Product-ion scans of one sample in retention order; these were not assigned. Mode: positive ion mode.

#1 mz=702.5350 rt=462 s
60.9538 (10), 86.0952 (10), 88.0409 (11), 89.0608 (14), 98.9836 (11), 125.0011 (9), 133.0871 (24), 134.0909 (9), 135.0965 (14), 150.9744 (9), 172.9910 (10), 176.0347 (9), 177.1115 (20), 178.1139 (12), 184.0731 (100), 213.0152 (10), 228.1293 (9), 265.1616 (10), 337.2746 (10), 339.2968 (11), 343.2213 (15), 343.2569 (13), 394.1613 (9), 425.3008 (10), 479.1906 (12), 503.3082 (26), 504.0438 (9), 515.2542 (9)

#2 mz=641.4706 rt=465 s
104.1058 (9), 133.0890 (10), 144.0979 (9), 153.0920 (11), 202.1381 (11), 203.0974 (8), 216.0899 (11), 242.0756 (13), 299.2556 (9), 321.2434 (11), 322.2328 (7), 329.9977 (7), 335.9175 (10), 337.0959 (8), 341.0010 (12), 341.7724 (8), 343.2216 (100), 344.2231 (39), 345.2371 (12), 346.2315 (10), 347.1554 (8), 356.2592 (7), 384.2545 (8), 426.2274 (8), 434.1396 (10), 573.1075 (7), 605.3239 (7), 639.4363 (9)

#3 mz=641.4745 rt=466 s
120.1069 (15), 121.0980 (16), 125.0010 (13), 134.9992 (12), 136.0708 (15), 166.0674 (13), 167.9763 (15), 176.0609 (12), 184.0927 (16), 217.0759 (12), 227.1993 (12), 240.1371 (13), 263.0485 (12), 278.1882 (12), 300.1263 (17), 325.2015 (12), 328.1766 (12), 337.1137 (15), 341.3426 (13), 343.2210 (100), 343.2698 (13), 344.2272 (35), 346.2423 (24), 370.3120 (16), 407.3850 (17), 423.2368 (12), 429.1917 (14), 455.2835 (13)

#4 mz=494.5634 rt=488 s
100.1165 (11), 104.1037 (27), 114.0629 (11), 123.0440 (15), 125.0521 (10), 143.0879 (16), 156.9830 (10), 178.0792 (10), 181.0601 (10), 184.0711 (11), 184.0900 (12), 221.1691 (13), 244.9326 (14), 270.2842 (13), 273.1778 (11), 281.1236 (10), 298.3038 (12), 323.3472 (17), 325.1155 (14), 338.3339 (14), 361.2029 (13), 369.2379 (13), 437.2060 (15), 459.0281 (10), 474.2205 (11), 475.2210 (14), 492.3834 (11), 494.5649 (100)

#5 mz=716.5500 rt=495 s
84.0780 (14), 89.0566 (11), 104.1078 (15), 120.9930 (12), 176.0608 (12), 182.8916 (13), 183.8418 (12), 184.0720 (100), 210.1148 (17), 213.0643 (12), 221.1409 (15), 233.0221 (16), 244.0870 (12), 265.1644 (12), 305.2448 (12), 308.8885 (11), 316.7713 (11), 324.8573 (12), 337.1026 (11), 339.2924 (13), 371.2114 (11), 397.2474 (12), 424.3742 (12), 447.2050 (15), 473.2900 (11), 500.3411 (12), 544.2593 (13), 637.5625 (16)

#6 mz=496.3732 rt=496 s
89.0626 (5), 93.0684 (5), 98.1057 (5), 98.9818 (4), 111.1152 (4), 124.0159 (5), 133.1003 (5), 155.0104 (7), 167.0832 (5), 189.0778 (5), 198.0548 (4), 237.1151 (4), 321.2411 (6), 322.3452 (100), 322.6709 (4), 323.3469 (20), 324.3534 (8), 325.3839 (6), 340.3566 (25), 340.3952 (5), 341.3587 (13), 380.2973 (4), 420.3226 (6), 421.3161 (5), 477.3491 (8), 494.3614 (7), 494.5651 (32), 494.7314 (4)

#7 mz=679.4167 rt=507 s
83.0458 (2), 102.0692 (3), 184.0739 (4), 204.7892 (2), 219.1728 (3), 268.1238 (2), 269.1233 (2), 269.2458 (2), 324.1886 (2), 325.1876 (2), 337.1046 (2), 340.1241 (2), 343.1886 (2), 345.9562 (2), 349.2098 (9), 350.2130 (4), 353.2655 (3), 364.2884 (2), 401.2356 (2), 416.1806 (2), 418.0991 (2), 435.1900 (2), 473.2479 (2), 503.2936 (2), 529.3080 (2), 658.5941 (2), 677.3953 (2), 679.4173 (100)

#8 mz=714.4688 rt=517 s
107.0490 (18), 149.0633 (11), 159.0737 (44), 184.0732 (35), 208.0307 (11), 229.0034 (9), 236.0969 (11), 305.9953 (9), 307.1259 (96), 308.1312 (17), 320.2444 (9), 325.1335 (18), 325.1761 (12), 339.2812 (9), 343.1958 (9), 357.1187 (10), 363.1928 (23), 364.1935 (14), 369.2948 (11), 389.3014 (17), 402.4563 (9), 455.1788 (11), 473.1898 (100), 474.1955 (23), 475.1979 (15), 529.2494 (17), 530.2552 (12), 659.2892 (10)

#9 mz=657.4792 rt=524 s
123.0859 (7), 125.1656 (5), 126.0768 (7), 169.0111 (6), 184.0711 (5), 185.1218 (6), 197.0298 (6), 204.0789 (8), 224.0164 (6), 250.1496 (5), 275.0836 (6), 275.2517 (7), 316.2870 (6), 339.2872 (48), 340.2848 (18), 341.2252 (6), 342.1291 (6), 344.1434 (6), 346.2080 (5), 350.2180 (8), 351.2258 (100), 352.2284 (37), 353.2259 (6), 527.3336 (6), 576.3246 (5), 581.2343 (6), 582.4830 (6), 599.4011 (6)

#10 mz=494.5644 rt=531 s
89.0548 (4), 98.0644 (5), 99.0850 (5), 127.1484 (4), 184.0740 (4), 193.1440 (4), 198.1784 (4), 239.1219 (3), 241.8347 (4), 243.2836 (7), 251.0529 (4), 256.0916 (4), 270.3118 (4), 283.2631 (4), 288.8152 (4), 307.1139 (7), 308.1208 (4), 350.9962 (5), 353.1596 (4), 363.1560 (4), 364.1808 (5), 376.2232 (3), 381.2603 (4), 397.3607 (4), 397.7412 (4), 441.2101 (5), 492.3963 (4), 494.5658 (100)

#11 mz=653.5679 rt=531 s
85.1002 (3), 95.0835 (3), 140.0746 (3), 157.0156 (3), 173.9231 (3), 198.1896 (3), 263.0294 (3), 295.2852 (5), 299.1184 (3), 299.1665 (3), 309.2769 (4), 312.2592 (3), 312.2908 (5), 337.2701 (63), 337.3236 (6), 338.2766 (14), 339.2859 (100), 340.2893 (21), 341.2887 (4), 369.2535 (3), 392.2613 (3), 421.2405 (3), 428.9986 (3), 492.4782 (4), 510.4879 (38), 511.4923 (17), 514.7534 (3), 586.4338 (4)

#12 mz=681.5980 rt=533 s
184.0703 (2), 337.1058 (2), 337.2698 (4), 339.2860 (33), 340.2899 (11), 341.2910 (2), 363.2873 (5), 365.3015 (100), 366.3048 (24), 367.3073 (5)

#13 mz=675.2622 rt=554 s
78.9881 (9), 86.0952 (9), 109.1013 (9), 113.1350 (10), 117.0892 (8), 184.0739 (100), 185.0759 (25), 206.1174 (11), 239.1280 (8), 242.8435 (12), 250.1844 (8), 274.0034 (9), 287.1150 (9), 293.9016 (8), 355.3747 (9), 407.1394 (16), 408.1407 (9), 425.1492 (13), 442.4177 (9), 458.7177 (8), 541.3469 (9), 557.3889 (8), 592.3700 (12), 599.2195 (9), 608.3657 (9), 630.4656 (8), 655.2849 (8), 675.2602 (52)

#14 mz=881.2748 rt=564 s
162.9820 (7), 184.0713 (45), 284.9124 (7), 285.0097 (6), 286.0275 (10), 305.9766 (27), 306.9763 (6), 311.2933 (7), 325.9904 (6), 351.9310 (6), 471.1036 (100), 471.2009 (7), 471.3209 (6), 472.1115 (24), 473.1023 (52), 475.0949 (6), 575.4986 (7), 577.2644 (6), 589.3488 (7), 617.8942 (6), 619.7685 (6), 737.5140 (6), 753.5914 (8), 754.5249 (9), 758.5054 (6), 811.5886 (9), 877.7123 (6), 878.6961 (10)

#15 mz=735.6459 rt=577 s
82.9445 (3), 86.0958 (4), 98.0960 (4), 98.9860 (3), 184.0145 (5), 184.0724 (100), 185.0765 (8), 239.9709 (3), 301.3640 (3), 309.0844 (3), 319.1359 (3), 329.2436 (3), 367.3165 (82), 367.3833 (4), 368.3175 (22), 369.3320 (4), 369.8647 (3), 377.2390 (4), 391.3162 (69), 391.3630 (3), 392.3207 (14), 392.3658 (3), 393.3321 (31), 393.3761 (5), 394.3341 (11), 732.5786 (6), 733.5516 (6), 733.8484 (3)

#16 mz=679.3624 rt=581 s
109.1034 (14), 159.0762 (15), 178.1298 (16), 184.0686 (14), 191.0955 (15), 213.1633 (16), 215.1396 (17), 223.0531 (39), 240.2453 (14), 242.0295 (15), 271.2065 (39), 279.1111 (25), 280.1155 (24), 284.1350 (17), 335.1711 (29), 336.1949 (18), 353.2045 (19), 433.1508 (15), 453.1229 (20), 509.1866 (82), 510.1865 (17), 536.4922 (22), 563.2050 (22), 565.2386 (16), 566.2553 (39), 621.3116 (39), 622.3089 (20), 643.2917 (100)

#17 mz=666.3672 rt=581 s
121.1003 (9), 198.1365 (9), 215.1421 (13), 215.1677 (8), 223.0533 (21), 242.2027 (8), 271.2060 (20), 272.1986 (8), 279.1124 (22), 280.1223 (15), 311.2869 (12), 323.1474 (8), 327.1910 (8), 335.1738 (27), 433.1519 (22), 453.1173 (11), 509.1826 (69), 510.1905 (24), 512.2084 (9), 525.4981 (9), 565.2578 (30), 566.2573 (16), 621.3097 (100), 622.3186 (41), 622.3978 (9), 623.3182 (9), 644.2958 (9), 645.3150 (10)

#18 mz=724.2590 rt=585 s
101.0668 (8), 101.0937 (10), 104.1100 (10), 110.1025 (10), 118.0463 (8), 184.0737 (31), 184.0957 (9), 208.8838 (9), 213.0705 (10), 221.1405 (10), 223.0418 (9), 246.9157 (9), 271.1580 (11), 337.1035 (34), 337.2686 (19), 338.1034 (13), 351.1380 (10), 413.2700 (11), 621.3313 (14), 630.7606 (9), 666.4818 (10), 667.4664 (10), 683.2307 (100), 684.2325 (47), 685.2313 (51), 686.2349 (23), 689.9924 (9), 720.5974 (9)

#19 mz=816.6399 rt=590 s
85.1003 (5), 88.9687 (5), 95.0836 (5), 97.1024 (7), 120.9649 (5), 125.1369 (6), 133.0853 (14), 140.0771 (5), 177.1115 (7), 178.1115 (7), 184.0738 (100), 184.1056 (6), 185.0746 (13), 192.9579 (5), 216.9211 (6), 219.1216 (8), 221.1378 (5), 223.1518 (6), 226.9451 (5), 339.2860 (6), 394.0671 (5), 437.8832 (6), 485.2942 (5), 631.5541 (11), 658.1624 (7), 683.1711 (5), 759.5264 (8), 814.6265 (6)

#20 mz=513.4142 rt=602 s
149.0926 (5), 167.0455 (4), 176.0087 (4), 176.0690 (6), 177.0388 (7), 185.0061 (4), 185.9010 (5), 200.1202 (7), 236.0186 (4), 241.2173 (4), 242.8407 (4), 244.9677 (5), 249.0700 (5), 268.3050 (4), 269.2469 (4), 286.2540 (5), 308.0448 (4), 308.3239 (5), 316.9318 (4), 339.1729 (5), 352.3354 (5), 432.8167 (5), 433.7891 (5), 457.4041 (6), 487.4605 (4), 510.5877 (7), 511.6653 (4), 513.4122 (100)

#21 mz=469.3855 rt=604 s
121.1072 (9), 154.0978 (10), 172.1219 (10), 177.0679 (10), 206.8996 (11), 211.9986 (12), 214.2158 (12), 216.9185 (21), 223.1491 (10), 251.0662 (9), 252.1036 (12), 255.0571 (11), 269.9879 (10), 277.1788 (10), 294.2740 (12), 295.9302 (11), 297.1763 (11), 301.2097 (11), 301.8034 (9), 309.1798 (11), 347.1307 (9), 396.3242 (11), 431.7793 (12), 466.4951 (15), 467.2480 (11), 467.3253 (10), 467.5301 (20), 469.3857 (100)

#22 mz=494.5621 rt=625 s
97.0981 (6), 109.0989 (4), 115.0649 (6), 117.0931 (6), 133.9823 (5), 151.0155 (6), 155.1371 (5), 184.8834 (6), 221.9201 (6), 242.2916 (9), 250.8947 (4), 253.1100 (5), 268.3067 (5), 270.3098 (4), 271.3272 (5), 272.1989 (4), 284.2681 (6), 293.1820 (5), 299.2102 (10), 300.2255 (5), 313.1264 (5), 326.1299 (5), 327.2523 (6), 389.1402 (4), 437.2400 (6), 451.3167 (5), 472.4289 (5), 494.5617 (100)

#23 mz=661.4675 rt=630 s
109.0994 (12), 120.0048 (14), 155.1060 (12), 162.0491 (27), 173.1220 (22), 176.0666 (13), 184.0796 (15), 195.1008 (24), 226.9481 (12), 233.1745 (14), 249.0038 (12), 284.8127 (11), 289.1062 (14), 335.1391 (12), 405.2241 (15), 406.2286 (12), 411.3558 (14), 412.3603 (11), 479.3678 (13), 489.3513 (23), 494.3575 (14), 519.3655 (12), 540.4045 (15), 547.8749 (12), 591.4470 (11), 624.4709 (12), 659.5554 (11), 661.4651 (100)

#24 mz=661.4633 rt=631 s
103.0600 (12), 124.0894 (12), 135.0019 (11), 154.8264 (10), 162.9901 (10), 176.0560 (9), 184.0788 (14), 195.1090 (11), 206.8876 (9), 226.9525 (10), 233.0378 (10), 244.0503 (9), 254.9742 (12), 265.0906 (14), 285.8098 (10), 319.9111 (12), 324.9441 (12), 337.1253 (10), 340.7742 (10), 342.3099 (11), 406.2263 (14), 411.3476 (12), 419.2188 (10), 467.3590 (12), 469.3862 (11), 489.3987 (11), 494.3352 (11), 661.4602 (100)

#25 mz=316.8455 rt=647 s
104.0107 (57), 105.0025 (79), 134.0221 (45), 135.0043 (58), 149.0536 (63), 155.1012 (49), 173.0881 (69), 176.0671 (61), 184.8843 (60), 184.9762 (67), 208.1061 (52), 212.0998 (71), 222.1048 (46), 230.0222 (74), 231.1361 (71), 242.1412 (66), 256.1293 (47), 256.9589 (54), 257.1181 (100), 262.1407 (55), 265.9103 (58), 269.0999 (81), 271.2106 (51), 273.1762 (71), 278.1472 (76), 299.6761 (74), 304.2844 (61), 315.1715 (53)

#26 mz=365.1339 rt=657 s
149.1285 (69), 154.0726 (57), 158.9619 (62), 159.9711 (72), 160.0289 (61), 162.9949 (32), 163.1091 (57), 168.0459 (100), 180.9585 (47), 182.0834 (62), 184.8892 (58), 196.8568 (46), 226.1069 (66), 231.0509 (31), 236.0880 (74), 260.2381 (73), 278.2777 (50), 295.1671 (62), 302.2619 (88), 347.3518 (39), 352.1700 (51), 352.4051 (76)

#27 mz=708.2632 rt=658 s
118.0937 (6), 132.9883 (6), 147.0181 (6), 216.9227 (11), 254.8184 (8), 278.2448 (6), 286.8456 (6), 333.0593 (9), 398.7489 (6), 434.7990 (6), 495.2589 (6), 552.3054 (6), 562.1110 (7), 607.3953 (6), 651.2079 (9), 652.2157 (7), 653.2147 (7), 663.4513 (7), 667.2339 (100), 667.3090 (6), 668.2371 (35), 669.2336 (41), 669.7513 (6), 670.2289 (7), 671.2164 (9), 671.9984 (7), 685.2320 (7), 708.2560 (6)

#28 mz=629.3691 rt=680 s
72.9966 (11), 90.9746 (13), 101.0634 (14), 107.9724 (11), 162.0494 (23), 163.0733 (12), 166.0903 (14), 176.0645 (13), 180.9796 (13), 184.8809 (12), 206.8912 (28), 216.9269 (11), 217.0756 (13), 217.9317 (13), 218.9983 (12), 226.9551 (14), 243.9478 (12), 275.0304 (11), 312.0091 (13), 312.0337 (17), 321.9257 (12), 341.9154 (12), 370.1357 (12), 371.2264 (18), 413.4900 (11), 449.2534 (14), 610.3862 (11), 629.3710 (100)

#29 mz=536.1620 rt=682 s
161.0435 (19), 196.8646 (17), 226.9575 (15), 249.0026 (16), 250.2498 (20), 251.0174 (15), 262.2499 (100), 263.2539 (16), 281.0481 (17), 282.2758 (26), 283.0494 (19), 299.0585 (87), 299.3051 (24), 299.3374 (16), 300.0630 (36), 359.0250 (15), 360.0297 (22), 391.0954 (15), 397.3474 (15), 415.0347 (87), 416.0320 (22), 417.0360 (20), 429.4460 (17), 503.0995 (34), 518.4854 (24), 520.4910 (21), 533.3979 (16), 536.1562 (18)

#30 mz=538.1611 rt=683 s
80.9468 (17), 109.1010 (14), 135.0036 (21), 149.0420 (26), 158.9640 (18), 163.9476 (15), 167.0542 (18), 216.9172 (14), 218.9215 (14), 235.1781 (14), 260.9499 (16), 262.2488 (100), 263.2579 (28), 263.2897 (16), 280.2596 (17), 282.2749 (31), 283.0527 (14), 289.8692 (15), 299.0605 (50), 299.2978 (20), 300.0629 (19), 301.0704 (14), 344.9812 (24), 346.9829 (15), 360.0301 (21), 371.1800 (16), 492.5358 (16), 536.5703 (71)

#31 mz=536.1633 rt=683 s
59.9138 (15), 80.9478 (18), 134.0218 (15), 147.0689 (15), 167.0538 (44), 193.9862 (16), 208.8870 (23), 240.0972 (18), 250.2491 (18), 262.2528 (100), 263.2566 (33), 264.8508 (22), 266.8488 (16), 280.2608 (46), 281.2903 (20), 282.2761 (24), 283.2777 (18), 299.0650 (42), 299.3056 (35), 300.0594 (22), 302.0823 (15), 344.9732 (14), 400.7320 (15), 419.0513 (15), 488.4715 (20), 503.1128 (17), 518.4911 (42), 534.5858 (16)

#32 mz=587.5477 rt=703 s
80.9507 (8), 87.9775 (8), 113.1308 (7), 133.0846 (8), 158.9658 (14), 168.0332 (10), 176.0690 (8), 177.1204 (7), 180.0906 (10), 184.8867 (11), 190.0253 (7), 192.0034 (8), 200.9558 (8), 206.8916 (9), 216.9208 (10), 227.9552 (9), 271.0858 (7), 280.2712 (8), 284.2657 (9), 313.0817 (8), 330.9305 (7), 449.2441 (17), 450.2498 (7), 451.2675 (7), 459.3327 (11), 476.3056 (9), 531.4070 (7), 587.5469 (100)

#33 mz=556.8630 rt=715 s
82.9482 (59), 132.9837 (40), 134.0242 (41), 158.9648 (51), 162.0522 (43), 189.0509 (57), 192.0255 (42), 194.9982 (41), 201.0488 (40), 204.0591 (53), 216.9191 (92), 225.0472 (39), 226.9509 (100), 233.0285 (44), 254.2443 (44), 257.9090 (41), 261.0150 (53), 270.1309 (41), 270.2780 (40), 322.1440 (48), 421.0969 (44), 496.4674 (57), 497.0168 (57), 508.5452 (93), 509.5433 (48), 510.5505 (43), 554.4641 (52), 554.5531 (100)

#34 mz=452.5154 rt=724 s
82.9462 (9), 86.1042 (12), 87.9755 (8), 90.9793 (11), 134.0179 (9), 135.0052 (11), 139.1066 (9), 160.0337 (10), 168.0351 (8), 168.0494 (13), 199.0352 (12), 207.0997 (11), 214.2514 (10), 215.2503 (13), 226.9533 (9), 238.9000 (8), 254.8210 (12), 266.8469 (9), 284.8855 (8), 295.1564 (9), 318.9223 (9), 319.1318 (8), 337.1972 (8), 347.1216 (11), 449.2585 (8), 450.2414 (10), 450.3575 (9), 452.5147 (100)

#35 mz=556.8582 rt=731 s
97.0632 (59), 99.0811 (63), 128.9549 (50), 135.0056 (71), 148.9492 (55), 173.1325 (46), 176.0322 (66), 176.0657 (94), 184.8869 (82), 195.0012 (64), 196.8639 (49), 212.8443 (52), 218.9120 (51), 218.9372 (45), 226.2509 (73), 242.0359 (49), 253.9214 (58), 255.0599 (45), 295.9024 (45), 381.9519 (54), 382.1346 (52), 466.3153 (50), 481.5352 (63), 487.0650 (47), 508.5414 (100), 509.5552 (76), 511.3994 (48), 554.3618 (52)

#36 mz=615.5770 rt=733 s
87.0551 (11), 89.0641 (12), 104.0085 (11), 159.0171 (12), 162.9924 (10), 174.9312 (11), 176.0662 (31), 188.0463 (12), 193.0072 (10), 216.9215 (16), 226.9528 (22), 239.0989 (10), 281.3004 (15), 282.2848 (11), 287.0374 (11), 288.1128 (10), 295.9156 (11), 305.0297 (10), 309.3221 (14), 319.7221 (10), 356.0846 (11), 362.9961 (11), 372.2235 (11), 385.9907 (11), 449.2439 (18), 535.8933 (10), 561.8278 (11), 615.5768 (100)

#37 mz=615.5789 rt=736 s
90.9787 (13), 134.0192 (23), 206.9033 (15), 216.9160 (19), 230.1156 (12), 230.9803 (11), 234.9476 (11), 234.9994 (12), 241.0885 (25), 242.0947 (11), 243.9417 (13), 244.0597 (12), 270.9734 (11), 286.0103 (17), 287.9750 (13), 288.7582 (16), 300.0611 (13), 355.0700 (23), 355.9788 (12), 356.0645 (32), 357.0685 (23), 358.0703 (30), 422.9842 (12), 449.2342 (24), 522.6592 (16), 553.3748 (14), 613.1812 (11), 615.5778 (100)

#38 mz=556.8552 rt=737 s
90.9758 (25), 96.9300 (27), 133.0822 (29), 135.0040 (31), 156.9832 (32), 158.9641 (69), 162.0598 (30), 162.9924 (100), 184.8867 (29), 205.0855 (31), 211.0411 (29), 216.9212 (60), 226.9496 (47), 229.0159 (25), 233.0224 (30), 235.9935 (33), 251.0088 (31), 253.2658 (47), 257.2676 (32), 298.0089 (28), 317.1929 (26), 323.9268 (24), 375.1905 (36), 433.2955 (25), 508.5505 (25), 509.5515 (31), 521.4229 (28), 554.5530 (24)

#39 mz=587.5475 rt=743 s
90.9844 (8), 110.0608 (8), 137.1423 (6), 147.0387 (9), 158.9648 (8), 192.9220 (7), 196.8656 (6), 206.8919 (8), 216.9235 (11), 222.0070 (7), 226.2479 (10), 254.0545 (8), 258.0051 (7), 264.8467 (8), 279.2708 (7), 312.8254 (7), 330.0707 (7), 353.0966 (7), 367.2779 (7), 449.0790 (7), 449.2436 (17), 460.3291 (6), 474.3082 (7), 479.4394 (7), 496.1581 (7), 584.7701 (7), 585.4289 (7), 587.5461 (100)

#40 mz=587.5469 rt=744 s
80.9454 (9), 134.0220 (7), 135.0019 (8), 160.0342 (7), 173.0330 (9), 176.0639 (13), 177.0676 (10), 190.0254 (7), 213.1170 (7), 216.9229 (8), 217.0499 (13), 217.0809 (8), 223.9572 (9), 226.9498 (8), 248.8845 (7), 259.0086 (11), 263.9331 (9), 269.8666 (9), 274.9159 (7), 286.0653 (9), 287.9681 (7), 315.0937 (8), 324.2856 (8), 366.9654 (8), 371.8905 (8), 382.0023 (7), 449.2422 (12), 587.5465 (100)

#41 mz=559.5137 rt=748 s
104.0085 (14), 122.0186 (12), 158.9644 (11), 162.0496 (12), 171.9936 (11), 191.0788 (14), 216.9226 (23), 217.0232 (11), 222.7596 (11), 226.9525 (18), 227.0136 (13), 239.9586 (13), 246.7249 (12), 267.2339 (10), 279.1539 (10), 285.1812 (10), 301.2191 (13), 345.1657 (11), 379.2055 (12), 380.2476 (11), 387.2846 (10), 430.9893 (10), 449.2550 (10), 463.2202 (10), 523.6630 (14), 532.3602 (15), 551.7380 (12), 559.5137 (100)

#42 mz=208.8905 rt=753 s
82.9445 (13), 92.1159 (9), 107.0606 (14), 109.0793 (14), 121.0718 (13), 124.0916 (12), 138.1051 (10), 148.0865 (19), 149.0934 (11), 150.0664 (100), 150.1011 (8), 150.1864 (8), 151.0671 (10), 151.1087 (10), 166.0955 (14), 172.0927 (9)

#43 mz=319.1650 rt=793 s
99.0434 (8), 107.0582 (9), 109.0411 (7), 135.0663 (8), 172.0849 (6), 172.1109 (7), 177.0727 (7), 180.0638 (6), 180.9986 (8), 198.1000 (8), 211.1103 (6), 213.1098 (19), 214.1160 (6), 215.0889 (6), 220.0796 (7), 222.0984 (7), 225.1067 (9), 229.1452 (6), 236.1045 (6), 237.1096 (27), 238.1123 (11), 250.1160 (7), 251.1359 (7), 261.1140 (8), 262.1078 (8), 263.1569 (7), 277.1333 (7), 319.1650 (100)

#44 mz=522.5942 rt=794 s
80.9470 (3), 85.1038 (6), 158.9637 (4), 165.1108 (3), 171.9936 (5), 184.0766 (4), 184.8908 (4), 185.1543 (3), 189.9703 (3), 204.1073 (4), 214.2500 (3), 215.0976 (4), 230.9905 (4), 285.2887 (4), 337.1759 (4), 339.1463 (3), 346.1155 (4), 378.1456 (4), 427.1557 (4), 439.3703 (3), 449.2351 (4), 466.2343 (3), 483.2635 (3), 492.7093 (3), 503.2182 (3), 519.3231 (3), 520.2705 (4), 522.5962 (100)

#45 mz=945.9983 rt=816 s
125.0344 (7), 129.0992 (7), 156.9881 (7), 159.0899 (7), 184.0685 (7), 209.0818 (10), 287.0914 (7), 308.1626 (10), 356.9090 (7), 363.7845 (8), 370.2434 (9), 388.0363 (8), 442.2713 (7), 478.0511 (9), 495.2234 (9), 652.4974 (6), 680.8288 (9), 772.5596 (7), 779.7039 (9), 816.4863 (9), 818.7998 (8), 818.8851 (8), 861.5574 (6), 926.3269 (7), 938.2053 (8), 943.9879 (100), 944.1303 (16), 944.1820 (7)

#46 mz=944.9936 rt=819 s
110.9676 (35), 125.0367 (30), 206.9459 (24), 209.0158 (20), 232.0887 (21), 236.9075 (18), 244.1308 (22), 312.8882 (30), 331.9256 (23), 470.8805 (18), 509.9567 (16), 624.0876 (19), 627.6236 (16), 645.1502 (21), 685.7343 (25), 709.6247 (19), 727.7546 (19), 733.6657 (25), 738.2929 (19), 740.6606 (20), 782.6877 (24), 784.6967 (25), 792.6129 (30), 823.8533 (21), 839.4926 (21), 852.4326 (18), 859.6331 (18), 944.9944 (100)

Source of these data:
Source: Homo sapiens
Instrument: maXis
Method: C18 reversed-phase, positive ESI, maXis qTOF
Material: sputum
Title: Cross Sectional CF Sputum Samples
Tags: cystic fibrosis, sputum
Accession: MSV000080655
